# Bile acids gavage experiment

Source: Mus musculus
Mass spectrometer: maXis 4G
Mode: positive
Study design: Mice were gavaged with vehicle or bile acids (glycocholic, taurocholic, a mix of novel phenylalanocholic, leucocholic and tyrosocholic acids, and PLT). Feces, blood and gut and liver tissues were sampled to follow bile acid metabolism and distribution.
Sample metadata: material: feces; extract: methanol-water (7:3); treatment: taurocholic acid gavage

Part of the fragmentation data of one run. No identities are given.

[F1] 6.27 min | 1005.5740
dominant, > 50 %: 498.2845, 533.3246, 613.2795 | intermediate, 15–50 %: 499.2944, 516.2978, 520.2686, 534.3254, 615.2820 | minor, ≤ 15 %: 357.2757, 462.2643, 463.2641, 478.2636, 480.2723, 481.2805, 500.2815, 515.3010, 517.2959, 518.2510, 531.3206, 533.2488, 535.3292, 538.2690, 588.3168, 596.2523, 597.2604, 611.3624, 614.2715, 618.2207

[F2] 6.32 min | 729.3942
dominant, > 50 %: 337.1018 | intermediate, 15–50 %: 335.2178, 337.2361, 338.1059, 339.2466 | minor, ≤ 15 %: 126.0261, 136.0777, 149.0612, 149.1343, 159.1180, 173.1224, 184.0740, 213.1105, 257.1090, 293.2457, 295.2205, 299.2594, 317.2588, 319.2196, 321.2516, 335.2552, 336.2201, 338.2520, 339.1115, 363.2299, 393.2499, 415.2862, 419.1844

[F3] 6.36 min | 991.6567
dominant, > 50 %: 192.0663 | intermediate, 15–50 %: 480.2775, 498.2853, 582.3397, 604.3239 | minor, ≤ 15 %: 174.0553, 193.0709, 208.0571, 355.2669, 356.2643, 373.2728, 462.2669, 463.2674, 481.2763, 499.2892, 500.2900, 516.3119, 520.3365, 521.3365, 546.3200, 564.3328, 565.3314, 583.3409, 584.3482, 596.2638, 599.3615, 600.3568, 605.3286

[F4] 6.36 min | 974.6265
dominant, > 50 %: 192.0671 | intermediate, 15–50 %: 604.3206 | minor, ≤ 15 %: 104.1118, 146.0616, 174.0565, 193.0697, 355.2612, 356.2635, 542.3177, 543.3412, 546.3173, 564.3243, 565.3396, 582.3378, 583.3450, 605.3278

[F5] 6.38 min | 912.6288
dominant, > 50 %: 520.3375 | intermediate, 15–50 %: 521.3416 | minor, ≤ 15 %: 104.1114, 184.0749, 483.2449, 502.3286, 522.3406, 542.3166, 543.3259

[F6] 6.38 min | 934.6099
dominant, > 50 %: 542.3201 | intermediate, 15–50 %: 543.3210 | minor, ≤ 15 %: 104.1116, 483.2435, 484.2511, 520.3405, 544.3264

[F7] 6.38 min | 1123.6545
dominant, > 50 %: 542.3182 | intermediate, 15–50 %: 543.3225 | minor, ≤ 15 %: 104.1114, 173.0998, 187.0584, 192.0665, 213.1221, 285.1243, 463.2635, 480.2598, 483.2389, 520.3287, 544.3319, 605.3229

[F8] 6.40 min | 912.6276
dominant, > 50 %: 520.3383 | intermediate, 15–50 %: 184.0737, 521.3405, 542.3186 | minor, ≤ 15 %: 104.1106, 480.2958, 483.2472, 484.2444, 502.3284, 506.3759, 520.2475, 522.3427, 523.3509

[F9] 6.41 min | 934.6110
dominant, > 50 %: 542.3206 | intermediate, 15–50 %: 543.3235 | minor, ≤ 15 %: 104.0734, 104.0883, 104.1098, 121.0171, 175.1453, 184.0774, 192.0710, 228.1150, 355.2685, 437.2125, 439.2321, 483.2422, 520.2668, 520.3447, 544.2207, 544.3347, 561.3889, 561.4705, 563.3262, 778.4531, 912.5305

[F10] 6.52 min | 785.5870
dominant, > 50 %: 184.0760, 357.2762, 391.2434 | intermediate, 15–50 %: 358.2823, 392.2430, 393.2564, 395.2813 | minor, ≤ 15 %: 117.8727, 149.0949, 151.0752, 159.1118, 175.0814, 185.0779, 220.2144, 230.1185, 237.1835, 243.2108, 277.2240, 282.2680, 286.0642, 293.2104, 333.2440, 339.2258, 359.2797, 375.2901, 392.1699, 394.2676, 396.2263

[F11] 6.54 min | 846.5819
dominant, > 50 %: 454.2913 | intermediate, 15–50 %: 313.2720, 314.2740, 436.2756, 455.2998 | minor, ≤ 15 %: 123.1305, 184.0748, 187.1505, 223.1811, 237.1077, 255.1198, 282.2793, 335.2125, 341.1410, 357.2720, 392.2518, 456.2962, 470.3499, 476.2735, 479.2690, 480.2785, 517.2795, 520.2987, 524.3425, 542.3425, 734.3986, 738.1464, 807.9955

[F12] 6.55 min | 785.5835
dominant, > 50 %: 184.0750, 357.2749 | intermediate, 15–50 %: 358.2817, 391.2396 | minor, ≤ 15 %: 135.0836, 137.1277, 151.0774, 156.1062, 161.1237, 167.1027, 175.1493, 181.1189, 185.0770, 215.1867, 257.2370, 282.2805, 285.1245, 293.2423, 315.2253, 322.2699, 339.2604, 359.2724, 376.2319, 393.2603, 394.2020, 395.2740, 454.2950, 462.2647

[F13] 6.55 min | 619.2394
dominant, > 50 %: 148.0064, 395.2542, 484.2452, 520.2653 | intermediate, 15–50 %: 377.2495, 413.9694, 463.2637, 477.9904, 502.2623, 503.2660, 521.2723, 522.2682, 539.9955, 558.0279 | minor, ≤ 15 %: 147.0835, 159.1087, 227.1231, 286.9836, 329.9605, 353.9622, 359.2340, 375.2192, 396.2640, 415.9762, 455.9869, 457.9785, 461.3091, 475.9951

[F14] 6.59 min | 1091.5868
dominant, > 50 %: 496.3354 | intermediate, 15–50 %: 104.1104, 497.3432 | minor, ≤ 15 %: 86.1029, 105.1134, 126.0719, 157.0944, 184.0758, 498.2782, 498.3458, 518.3222, 519.3193, 520.3333, 528.2598, 625.2767, 662.1913, 673.4099, 730.2864, 862.2726

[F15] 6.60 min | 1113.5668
dominant, > 50 %: 496.3356, 518.3177 | intermediate, 15–50 %: 497.3405, 1033.6085 | minor, ≤ 15 %: 86.1015, 104.1089, 243.1256, 299.2625, 470.2615, 482.2580, 496.2696, 519.3120, 538.2900, 542.2653, 662.3171, 1034.5708, 1034.6276, 1036.6464, 1113.5548

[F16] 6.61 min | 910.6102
dominant, > 50 %: 518.3231 | intermediate, 15–50 %: 519.3230 | minor, ≤ 15 %: 197.0751, 216.0950, 228.1867, 270.1620, 273.1725, 289.1473, 297.2524, 341.2007, 388.2182, 459.2569, 460.2594, 496.3420, 517.3377, 520.2733, 520.3348, 522.2742, 542.2415, 545.3773, 616.3991

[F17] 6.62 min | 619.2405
dominant, > 50 %: 148.0075, 395.2457, 484.2453, 502.2568, 520.2726, 539.9996 | intermediate, 15–50 %: 97.1093, 184.0699, 214.1685, 238.1708, 277.2159, 377.2444, 393.9612, 397.2601, 413.2808, 413.9709, 415.9731, 455.9985, 485.2450, 486.2452, 503.2607, 521.2784, 525.3607, 536.2563, 537.3065, 538.2788, 558.0096, 617.3976

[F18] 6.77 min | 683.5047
dominant, > 50 %: 683.5037 | minor, ≤ 15 %: 86.1005, 96.1004, 104.1120, 137.1388, 170.1040, 177.1599, 178.1057, 207.1455, 223.1743, 226.1503, 239.1425, 256.1233, 269.0450, 273.1887, 294.2795, 327.1936, 334.1508, 339.2260, 359.2142, 379.2651, 393.2598, 395.2560, 485.2668, 622.0276, 637.1635

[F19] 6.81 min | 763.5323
dominant, > 50 %: 184.0745, 393.2608 | intermediate, 15–50 %: 394.2600 | minor, ≤ 15 %: 110.9359, 125.0659, 129.0937, 130.0874, 144.9301, 166.0963, 175.0247, 185.0788, 186.0798, 191.1304, 229.1561, 232.0811, 257.1570, 272.2179, 280.2529, 308.2863, 325.1151, 375.8866, 391.2452, 393.1768, 437.2404, 439.2342, 465.2891, 548.2917, 760.4366

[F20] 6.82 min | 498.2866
dominant, > 50 %: 184.0756 | intermediate, 15–50 %: 104.1117 | minor, ≤ 15 %: 80.0675, 86.1045, 95.0906, 110.1147, 124.9946, 126.0259, 129.1109, 173.1373, 181.0313, 185.0795, 199.1452, 206.1222, 215.1744, 227.1407, 227.1663, 229.1284, 241.1573, 258.1109, 262.1110, 296.2524, 311.2622, 313.2769, 319.2441, 337.2453, 395.2473, 462.2661

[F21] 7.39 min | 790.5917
dominant, > 50 %: 467.3106 | intermediate, 15–50 %: 184.0736, 468.3142 | minor, ≤ 15 %: 86.1043, 148.0075, 155.0089, 185.0732, 191.1070, 191.1304, 216.1557, 219.1672, 238.1400, 264.1031, 266.1287, 324.2963, 325.2826, 346.2685, 373.1905, 375.2448, 455.3351, 465.2842, 466.2998, 469.3276, 532.3640, 577.8719, 605.5500, 606.5602, 788.5922

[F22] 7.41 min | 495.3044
dominant, > 50 %: 155.0126 | intermediate, 15–50 %: 98.9893 | minor, ≤ 15 %: 116.9949, 140.0697, 156.0078, 163.1418, 173.0263, 175.0768, 176.0728, 187.1091, 187.1460, 200.1738, 208.0674, 213.1767, 225.1643, 229.0512, 251.1218, 253.1390, 275.1712, 305.2006, 309.2657, 316.1948, 335.1882, 337.1918, 355.1838, 495.3091

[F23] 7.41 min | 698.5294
dominant, > 50 %: 346.2708 | intermediate, 15–50 %: 347.2725, 375.2497 | minor, ≤ 15 %: 345.2319, 348.2747, 376.2561

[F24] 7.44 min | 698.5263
dominant, > 50 %: 346.2699 | intermediate, 15–50 %: 345.2321, 347.2716, 375.2499 | minor, ≤ 15 %: 103.0790, 133.0907, 137.0702, 184.0736, 195.1412, 209.0801, 209.1521, 232.0577, 235.1588, 257.1161, 275.1178, 275.1828, 295.1551, 346.1845, 347.1852, 347.2386, 348.2745, 349.2721, 376.2591, 377.2631, 383.2591, 398.2040, 403.2237, 554.4277

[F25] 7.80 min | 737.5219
dominant, > 50 %: 377.2667, 378.2679, 379.2713 | intermediate, 15–50 %: 184.0749, 263.2365, 380.2750, 383.2443 | minor, ≤ 15 %: 111.1185, 122.1098, 133.0862, 147.1157, 185.0767, 231.0335, 245.2344, 267.1742, 273.2166, 281.2576, 336.1766, 383.1685, 383.7499, 384.7664, 385.1725, 387.1680, 395.1721, 408.2013, 411.2035, 425.2136, 734.5587

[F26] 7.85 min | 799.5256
dominant, > 50 %: 377.2646 | intermediate, 15–50 %: 184.0745, 378.2663 | minor, ≤ 15 %: 133.0882, 137.0698, 379.2710, 411.1970, 447.2204

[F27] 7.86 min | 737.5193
dominant, > 50 %: 378.2682, 379.2713 | intermediate, 15–50 %: 184.0735, 263.2347, 337.2752, 377.2644, 380.2689, 411.2047 | minor, ≤ 15 %: 103.0807, 121.1082, 133.0901, 147.1023, 155.1452, 205.1480, 245.2251, 264.2396, 313.0928, 355.2698, 383.1685, 383.2400, 383.7384, 384.2410, 385.1759, 409.1978, 410.2045, 412.2009, 413.2009, 415.2056

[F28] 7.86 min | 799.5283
dominant, > 50 %: 377.2644 | intermediate, 15–50 %: 378.2700 | minor, ≤ 15 %: 87.0506, 90.9832, 184.0741, 378.2151, 379.2794, 399.2533, 411.1963, 443.2258

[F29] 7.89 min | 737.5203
dominant, > 50 %: 184.0749, 377.2636, 378.2673, 379.2707 | intermediate, 15–50 %: 245.2252, 263.2365, 380.2769, 383.1687, 411.1983 | minor, ≤ 15 %: 95.0910, 127.1124, 129.0984, 185.0784, 209.0870, 233.0154, 264.2287, 314.9947, 337.2805, 381.1786, 382.2481, 383.2414, 385.1459, 385.1710, 387.1824, 409.1685, 412.2002, 413.1973, 734.5661

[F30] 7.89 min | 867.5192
dominant, > 50 %: 377.2633 | intermediate, 15–50 %: 378.2667 | minor, ≤ 15 %: 89.0659, 96.0911, 109.0360, 139.0690, 158.9650, 184.0732, 217.2004, 295.1006, 344.1759, 361.0498, 396.2234, 406.1948, 470.2950, 499.2839, 511.2438, 512.2487, 513.2591, 514.3566, 515.3214, 518.3164

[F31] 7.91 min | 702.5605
dominant, > 50 %: 184.0738, 348.2859 | intermediate, 15–50 %: 349.2917, 377.2653 | minor, ≤ 15 %: 185.0812, 348.1904, 378.2686

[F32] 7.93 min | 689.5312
dominant, > 50 %: 377.2642 | intermediate, 15–50 %: 335.2532, 378.2657 | minor, ≤ 15 %: 184.0763, 241.0284, 279.2308, 313.1623, 336.2602, 337.1663, 339.1389, 339.1933, 377.1572, 379.2681

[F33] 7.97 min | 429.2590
dominant, > 50 %: 151.0771 | intermediate, 15–50 %: 311.2916 | minor, ≤ 15 %: 109.1056, 120.0847, 123.0834, 124.0866, 133.1113, 134.1119, 135.1204, 145.0660, 149.0236, 151.0253, 164.0759, 165.0948, 168.1021, 179.0715, 185.1218, 191.1070, 197.0793, 203.0709, 255.9884, 427.3329

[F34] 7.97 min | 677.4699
dominant, > 50 %: 323.1978 | intermediate, 15–50 %: 133.0955, 324.1966 | minor, ≤ 15 %: 87.0464, 89.0678, 101.0658, 103.0797, 109.1069, 127.0849, 153.0632, 161.1336, 167.0730, 177.1149, 181.1235, 184.0902, 189.1149, 209.0696, 237.1874, 251.0450, 259.1279, 321.1384, 357.2795, 377.2698, 378.2705, 459.1912, 529.3636, 659.4048, 675.4280

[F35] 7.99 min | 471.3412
dominant, > 50 %: 471.3391 | intermediate, 15–50 %: 152.0838, 321.2620 | minor, ≤ 15 %: 97.0676, 98.9871, 123.1073, 134.1089, 179.0780, 191.1771, 207.1226, 213.0850, 250.0956, 292.2336, 298.1678, 322.2841

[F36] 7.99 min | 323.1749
dominant, > 50 %: 235.0843, 251.0804, 252.0873 | intermediate, 15–50 %: 223.0853, 224.0737, 225.0759, 236.0893, 253.0923 | minor, ≤ 15 %: 168.0755, 178.0693, 179.0732, 180.0602, 193.0848, 195.0906, 196.0793, 207.0649, 208.0569, 209.0805, 223.0608, 226.0819, 234.0592, 237.0632, 238.0670, 247.0928, 252.0351, 265.0992, 266.0884, 308.1562

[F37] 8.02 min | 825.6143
dominant, > 50 %: 471.3410 | intermediate, 15–50 %: 184.0715, 472.3418 | minor, ≤ 15 %: 97.0692, 133.0834, 137.1014, 142.9461, 161.1265, 171.1083, 191.1263, 199.0920, 246.9550, 313.2677, 344.9265, 354.2557, 371.2228, 377.1584, 377.2816, 385.2245, 406.3438, 423.2878, 456.2609, 470.2980, 471.0401, 473.3481, 485.3430, 672.4310

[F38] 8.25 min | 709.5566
dominant, > 50 %: 184.0742, 353.2639, 379.2784 | intermediate, 15–50 %: 380.2812 | minor, ≤ 15 %: 87.1023, 89.0641, 95.0927, 117.0933, 129.0942, 136.0581, 137.0637, 143.0849, 145.0870, 145.1248, 150.9989, 152.0724, 161.1204, 191.1165, 205.0988, 286.9029, 351.2127, 353.1550, 354.1433, 354.2723, 355.1290, 364.2711, 377.2629, 707.4548

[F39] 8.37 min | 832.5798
dominant, > 50 %: 184.0752, 832.5703 | intermediate, 15–50 %: 86.0999, 146.9838, 379.2694, 479.3144, 649.5149, 650.5170, 773.5018, 774.5103 | minor, ≤ 15 %: 101.0627, 133.0937, 143.1068, 147.1048, 161.1221, 177.1138, 185.0750, 213.1060, 341.3117, 477.3103, 478.3176, 481.3344, 627.5441, 628.5446, 647.5029, 651.5223, 771.4937, 773.4330

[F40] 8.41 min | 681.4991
dominant, > 50 %: 325.2089 | intermediate, 15–50 %: 326.2140, 679.4194 | minor, ≤ 15 %: 82.0493, 103.0573, 110.0712, 111.0863, 133.0857, 136.0896, 137.0674, 159.0261, 177.1118, 192.1016, 193.1178, 237.1095, 268.1565, 311.1950, 321.1112, 323.0732, 323.1361, 379.2747, 401.2557, 408.1475, 431.3091, 522.2487, 543.2695, 556.4157, 598.2944

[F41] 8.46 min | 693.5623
dominant, > 50 %: 337.2691, 379.2794 | intermediate, 15–50 %: 184.0773, 338.2699 | minor, ≤ 15 %: 89.0613, 133.0855, 136.1230, 139.0408, 147.1023, 159.1188, 175.1496, 177.1137, 191.1304, 195.1047, 199.0973, 219.2158, 272.2240, 325.2065, 337.1664, 339.2803, 363.2108, 380.2834, 381.1859, 381.2893, 405.2986, 409.2085, 465.1976, 479.2856

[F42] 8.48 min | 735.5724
dominant, > 50 %: 184.0735 | intermediate, 15–50 %: 379.2784 | minor, ≤ 15 %: 185.0755, 186.0816, 191.1237, 380.2830

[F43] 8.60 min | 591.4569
dominant, > 50 %: 591.4546 | intermediate, 15–50 %: 293.2053, 321.2418 | minor, ≤ 15 %: 155.1096, 183.0643, 184.0804, 193.0852, 209.0716, 216.1556, 225.1040, 294.8763, 297.2223, 318.6618, 403.3123, 510.3519

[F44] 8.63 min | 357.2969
dominant, > 50 %: 91.0585, 268.2984 | minor, ≤ 15 %: 79.0554, 80.0613, 105.0421, 137.0949, 213.1118, 251.0863, 269.2812

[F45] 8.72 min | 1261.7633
dominant, > 50 %: 366.1383 | intermediate, 15–50 %: 204.0908, 367.1418 | minor, ≤ 15 %: 144.0687, 161.1212, 186.0528, 187.0779, 205.0912, 215.1408, 223.0867, 368.1230, 469.3112

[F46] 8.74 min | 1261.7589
dominant, > 50 %: 366.1384 | intermediate, 15–50 %: 204.0877, 367.1414 | minor, ≤ 15 %: 186.0741, 205.0924, 427.1229, 573.5150, 753.1583, 780.5731

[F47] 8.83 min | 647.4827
dominant, > 50 %: 337.2346 | intermediate, 15–50 %: 333.2365, 338.2372, 647.4805 | minor, ≤ 15 %: 129.0983, 133.0874, 135.0041, 153.0920, 153.1262, 164.0320, 181.0833, 191.1296, 204.9189, 205.1431, 220.1492, 221.1258, 264.2698, 265.0985, 267.1126, 272.1623, 277.1989, 291.1490, 313.1988, 335.1200, 365.2763, 367.2383, 484.2256, 614.5358

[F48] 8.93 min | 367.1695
dominant, > 50 %: 251.0812 | intermediate, 15–50 %: 252.0867, 253.0935 | minor, ≤ 15 %: 196.0757, 207.0930, 209.0586, 223.0869, 225.0771, 235.0860, 236.0675, 236.0959, 238.0756, 239.0784, 254.1016, 350.1946, 365.2196

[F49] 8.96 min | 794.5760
dominant, > 50 %: 184.0733 | intermediate, 15–50 %: 133.0884, 147.1012, 177.1159 | minor, ≤ 15 %: 89.0653, 90.0502, 101.0661, 103.0787, 118.0872, 123.1205, 143.1117, 145.1238, 152.1142, 161.1104, 173.0888, 185.0763, 189.1576, 191.1284, 205.1430, 209.1353, 233.1724, 249.1700, 359.1925, 377.2072, 577.3669, 611.5198, 753.4818, 792.5635

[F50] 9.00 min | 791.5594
dominant, > 50 %: 184.0742 | minor, ≤ 15 %: 86.1009, 99.0841, 103.0799, 129.0935, 131.1138, 133.0876, 143.1089, 147.1065, 173.1170, 177.1115, 185.0787, 186.0720, 191.1297, 203.1620, 205.1424, 271.1577, 389.2530, 447.2482, 491.2761, 605.5450, 606.5272, 650.5234, 651.5402, 652.5286, 666.4745, 788.6061, 789.5248

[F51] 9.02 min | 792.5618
dominant, > 50 %: 184.0738 | intermediate, 15–50 %: 133.0869 | minor, ≤ 15 %: 89.0636, 101.0679, 129.0950, 143.1083, 147.1021, 159.1387, 161.1207, 164.0090, 173.1181, 175.1331, 177.1194, 178.1180, 185.0756, 189.1476, 191.1285, 213.1101, 219.1619, 235.1535, 249.1730, 409.2482, 479.2844, 605.5419, 628.5226, 651.5341, 733.5089, 790.5845
